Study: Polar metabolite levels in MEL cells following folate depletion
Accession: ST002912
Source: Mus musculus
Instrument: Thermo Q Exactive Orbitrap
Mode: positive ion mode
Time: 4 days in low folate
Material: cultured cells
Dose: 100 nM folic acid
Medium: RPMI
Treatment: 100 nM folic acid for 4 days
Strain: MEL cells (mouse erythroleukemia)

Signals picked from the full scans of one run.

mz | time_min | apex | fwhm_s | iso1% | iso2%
706.572 | 1.82 | 3.5e5 | 10 | - | -
621.301 | 1.82 | 3.1e5 | 9 | - | -
702.564 | 1.82 | 2.9e5 | 13 | - | -
731.605 | 1.82 | 2.8e5 | 22 | - | -
526.313 | 1.82 | 2.6e5 | 16 | 52 | -
330.263 | 1.82 | 2.5e5 | 14 | - | -
343.188 | 1.82 | 2.4e5 | 9 | - | -
749.581 | 1.82 | 2.4e5 | 6 | - | -
413.323 | 1.82 | 1.8e5 | 11 | - | -
305.178 | 1.82 | 1.8e5 | 9 | 18 | -
344.315 | 1.82 | 1.8e5 | 6 | - | -
352.320 | 1.82 | 1.7e5 | 11 | - | -
391.230 | 1.82 | 1.6e5 | 11 | - | -
442.338 | 1.82 | 1.6e5 | 9 | - | -
510.435 | 1.82 | 1.5e5 | 10 | - | -
363.289 | 1.82 | 1.5e5 | 14 | - | -
274.256 | 1.82 | 1.4e5 | 3 | - | -
536.407 | 1.82 | 1.2e5 | 9 | - | -
568.339 | 1.84 | 7.9e5 | 16 | 52 | -
814.686 | 1.84 | 5.8e5 | 52 | - | -
422.383 | 1.84 | 4.2e5 | 16 | - | -
289.293 | 1.84 | 2.4e5 | 14 | - | -
369.351 | 1.84 | 2.2e5 | 11 | - | -
438.378 | 1.84 | 2.1e5 | 20 | - | -
378.357 | 1.84 | 1.9e5 | 17 | - | -
333.209 | 1.84 | 1.9e5 | 10 | - | -
346.222 | 1.84 | 1.8e5 | 4 | - | -
360.310 | 1.84 | 1.7e5 | 11 | - | -
396.295 | 1.84 | 1.7e5 | 6 | - | -
359.164 | 1.84 | 1.5e5 | 6 | - | -
361.273 | 1.84 | 1.5e5 | 9 | - | -
505.411 | 1.84 | 1.4e5 | 9 | - | -
322.186 | 1.84 | 1.3e5 | 4 | - | -
465.316 | 1.84 | 1.3e5 | 7 | - | -
307.247 | 1.84 | 1.2e5 | 10 | - | -
382.295 | 1.84 | 1.2e5 | 9 | - | -
299.161 | 1.85 | 6.4e5 | 9 | 7 | -
404.220 | 1.85 | 7.4e4 | 10 | - | -
510.355 | 1.87 | 8.0e5 | 14 | - | -
87.398 | 1.87 | 7.6e5 | 33 | - | -
84.619 | 1.87 | 6.7e5 | 33 | - | -
546.355 | 1.87 | 6.7e5 | 15 | - | -
599.318 | 1.87 | 6.6e5 | 17 | - | -
356.242 | 1.87 | 6.3e5 | 9 | 22 | -
570.355 | 1.87 | 5.9e5 | 17 | 39 | -
316.320 | 1.87 | 5.2e5 | 11 | 29 | -
279.159 | 1.87 | 5.0e5 | 17 | - | -
311.185 | 1.87 | 3.5e5 | 9 | - | -
256.180 | 1.87 | 3.2e5 | 9 | - | -
290.142 | 1.87 | 2.9e5 | 8 | - | -
536.371 | 1.87 | 2.9e5 | 14 | 16 | -
324.216 | 1.87 | 2.7e5 | 14 | - | -
78.280 | 1.87 | 2.5e5 | 7 | - | -
532.384 | 1.87 | 2.4e5 | 14 | - | -
464.313 | 1.87 | 2.4e5 | 16 | - | -
384.295 | 1.87 | 2.3e5 | 10 | - | -
428.275 | 1.87 | 2.3e5 | 295 | - | -
358.295 | 1.87 | 2.0e5 | 7 | - | -
362.326 | 1.87 | 2.0e5 | 4 | - | -
415.211 | 1.87 | 1.9e5 | 13 | - | -
313.143 | 1.87 | 1.8e5 | 12 | - | -
467.332 | 1.87 | 1.7e5 | 12 | - | -
387.192 | 1.87 | 1.7e5 | 4 | - | -
302.232 | 1.87 | 1.6e5 | 4 | - | -
423.274 | 1.87 | 1.6e5 | 4 | - | -
335.278 | 1.87 | 1.6e5 | 10 | - | -
278.232 | 1.87 | 1.5e5 | 4 | - | -
381.311 | 1.87 | 1.4e5 | 4 | - | -
333.299 | 1.87 | 1.4e5 | 4 | - | -
538.387 | 1.87 | 1.3e5 | 10 | - | -
293.195 | 1.87 | 1.3e5 | 4 | - | -
342.227 | 1.87 | 1.3e5 | 3 | - | -
330.227 | 1.87 | 1.2e5 | 12 | - | -
548.297 | 1.87 | 1.2e5 | 3 | - | -
467.300 | 1.87 | 1.2e5 | 6 | - | -
378.321 | 1.87 | 1.2e5 | 7 | - | -
545.342 | 1.87 | 3.2e5 | 13 | - | -
494.360 | 1.87 | 2.7e5 | 16 | - | -
439.301 | 1.87 | 2.2e5 | 13 | - | -
540.330 | 1.87 | 6.8e4 | 10 | 60 | -
294.227 | 1.87 | 5.8e4 | 10 | - | -
314.232 | 1.87 | 5.8e4 | 10 | - | -
583.323 | 1.89 | 6.7e5 | 20 | - | -
508.340 | 1.89 | 6.6e5 | 12 | 22 | -
498.282 | 1.89 | 5.8e5 | 13 | 29 | -
330.336 | 1.89 | 4.8e5 | 20 | - | -
581.308 | 1.89 | 4.6e5 | 16 | - | -
348.201 | 1.89 | 3.6e5 | 9 | - | -
759.604 | 1.89 | 3.6e5 | 16 | - | -
353.305 | 1.89 | 2.9e5 | 14 | - | -
280.175 | 1.89 | 2.8e5 | 9 | - | -
320.170 | 1.89 | 2.8e5 | 10 | - | -
235.154 | 1.89 | 2.7e5 | 7 | - | -
284.185 | 1.89 | 2.5e5 | 6 | - | -
573.303 | 1.89 | 2.1e5 | 9 | - | -
372.238 | 1.89 | 2.1e5 | 291 | - | -
858.595 | 1.89 | 2.0e5 | 6 | - | -
326.253 | 1.89 | 1.8e5 | 9 | - | -
350.217 | 1.89 | 1.8e5 | 7 | - | -
328.320 | 1.89 | 1.8e5 | 10 | - | -
85.846 | 1.89 | 1.7e5 | 6 | - | -
432.388 | 1.89 | 1.6e5 | 7 | - | -
354.285 | 1.89 | 1.6e5 | 9 | - | -
370.306 | 1.89 | 1.5e5 | 10 | - | -
372.274 | 1.89 | 1.5e5 | 10 | - | -
296.206 | 1.89 | 1.4e5 | 4 | - | -
452.313 | 1.89 | 1.3e5 | 6 | - | -
312.253 | 1.89 | 1.3e5 | 6 | - | -
503.296 | 1.89 | 1.3e5 | 4 | - | -
292.175 | 1.89 | 1.2e5 | 3 | - | -
348.274 | 1.89 | 1.2e5 | 4 | - | -
538.423 | 1.89 | 6.7e4 | 17 | - | -
480.344 | 1.91 | 7.3e5 | 16 | - | -
158.154 | 1.91 | 6.7e5 | 62 | - | -
284.221 | 1.91 | 5.4e5 | 10 | - | -
329.279 | 1.91 | 4.6e5 | 9 | 9 | -
102.128 | 1.91 | 4.4e5 | 46 | - | -
352.305 | 1.91 | 3.9e5 | 13 | - | -
521.342 | 1.91 | 3.8e5 | 13 | - | -
191.164 | 1.91 | 3.5e5 | 6 | - | -
452.276 | 1.91 | 3.2e5 | 14 | - | -
555.292 | 1.91 | 3.0e5 | 12 | - | -
547.358 | 1.91 | 2.7e5 | 14 | - | -
288.253 | 1.91 | 2.6e5 | 11 | - | -
506.360 | 1.91 | 2.4e5 | 12 | - | -
842.660 | 1.91 | 2.4e5 | 16 | - | -
200.165 | 1.91 | 2.3e5 | 26 | - | -
511.359 | 1.91 | 2.3e5 | 13 | - | -
350.326 | 1.91 | 2.2e5 | 14 | - | -
400.305 | 1.91 | 2.1e5 | 10 | 13 | -
316.211 | 1.91 | 2.1e5 | 7 | - | -
600.322 | 1.91 | 2.0e5 | 6 | - | -
270.206 | 1.91 | 2.0e5 | 7 | - | -
308.206 | 1.91 | 2.0e5 | 7 | - | -
502.292 | 1.91 | 1.8e5 | 13 | - | -
762.528 | 1.91 | 1.8e5 | 6 | - | -
358.368 | 1.91 | 1.7e5 | 19 | - | -
357.236 | 1.91 | 1.7e5 | 4 | - | -
263.149 | 1.91 | 1.7e5 | 7 | - | -
397.271 | 1.91 | 1.6e5 | 9 | - | -
379.249 | 1.91 | 1.5e5 | 4 | - | -
324.274 | 1.91 | 1.5e5 | 7 | - | -
461.272 | 1.91 | 1.4e5 | 4 | - | -
495.364 | 1.91 | 1.4e5 | 4 | - | -
332.279 | 1.91 | 1.3e5 | 12 | - | -
346.258 | 1.91 | 1.3e5 | 4 | - | -
398.290 | 1.91 | 1.2e5 | 6 | - | -
518.321 | 1.92 | 6.2e5 | 18 | - | -
466.329 | 1.92 | 5.5e5 | 19 | - | -
309.227 | 1.92 | 2.9e5 | 7 | - | -
376.305 | 1.92 | 2.8e5 | 12 | - | -
255.159 | 1.92 | 1.8e5 | 7 | - | -
401.261 | 1.92 | 6.0e4 | 10 | - | -
471.307 | 1.92 | 5.9e4 | 14 | - | -
192.138 | 1.94 | 3.7e5 | 10 | - | -
517.330 | 1.94 | 3.6e5 | 10 | - | -
331.204 | 1.94 | 2.7e5 | 9 | - | -
542.324 | 1.94 | 2.5e5 | 10 | - | -
464.283 | 1.94 | 2.3e5 | 13 | 22 | -
269.211 | 1.94 | 1.8e5 | 4 | - | -
325.248 | 1.94 | 1.5e5 | 12 | - | -
290.196 | 1.94 | 1.4e5 | 22 | - | -
358.222 | 1.94 | 1.1e5 | 4 | - | -
425.302 | 1.94 | 1.1e5 | 16 | - | -
286.201 | 1.94 | 1.1e5 | 4 | - | -
500.304 | 1.94 | 1.7e5 | 12 | - | -
478.293 | 1.94 | 6.8e4 | 12 | - | -
234.133 | 1.96 | 6.7e5 | 9 | - | -
564.358 | 1.96 | 6.7e5 | 12 | - | -
356.279 | 1.96 | 5.0e5 | 20 | - | -
300.216 | 1.96 | 4.9e5 | 8 | 7 | -
484.366 | 1.96 | 4.0e5 | 16 | - | -
608.385 | 1.96 | 3.9e5 | 12 | - | -
276.138 | 1.96 | 3.6e5 | 7 | - | -
602.338 | 1.96 | 2.3e5 | 6 | - | -
455.296 | 1.96 | 2.2e5 | 14 | - | -
504.342 | 1.96 | 2.0e5 | 16 | - | -
481.348 | 1.96 | 1.9e5 | 14 | - | -
260.131 | 1.96 | 1.7e5 | 6 | - | -
252.180 | 1.96 | 1.6e5 | 6 | - | -
376.233 | 1.96 | 1.4e5 | 6 | - | -
288.180 | 1.96 | 1.3e5 | 9 | - | -
344.243 | 1.96 | 1.3e5 | 10 | - | -
254.211 | 1.96 | 1.2e5 | 7 | - | -
262.165 | 1.97 | 5.1e5 | 8 | - | -
225.196 | 1.99 | 4.3e5 | 13 | - | -
214.180 | 1.99 | 3.0e5 | 306 | - | -
440.313 | 1.99 | 2.7e5 | 13 | - | -
365.301 | 1.99 | 2.6e5 | 7 | - | -
296.243 | 1.99 | 2.4e5 | 7 | - | -
519.325 | 1.99 | 2.3e5 | 14 | - | -
466.293 | 1.99 | 1.7e5 | 12 | - | -
258.242 | 1.99 | 1.6e5 | 7 | - | -
346.222 | 1.99 | 1.3e5 | 4 | - | -
454.328 | 1.99 | 1.2e5 | 12 | - | -
292.212 | 1.99 | 1.2e5 | 3 | - | -
318.191 | 1.99 | 1.1e5 | 7 | - | -
318.227 | 1.99 | 1.1e5 | 9 | - | -
329.153 | 1.99 | 1.1e5 | 4 | - | -
301.284 | 1.99 | 1.7e5 | 14 | - | -
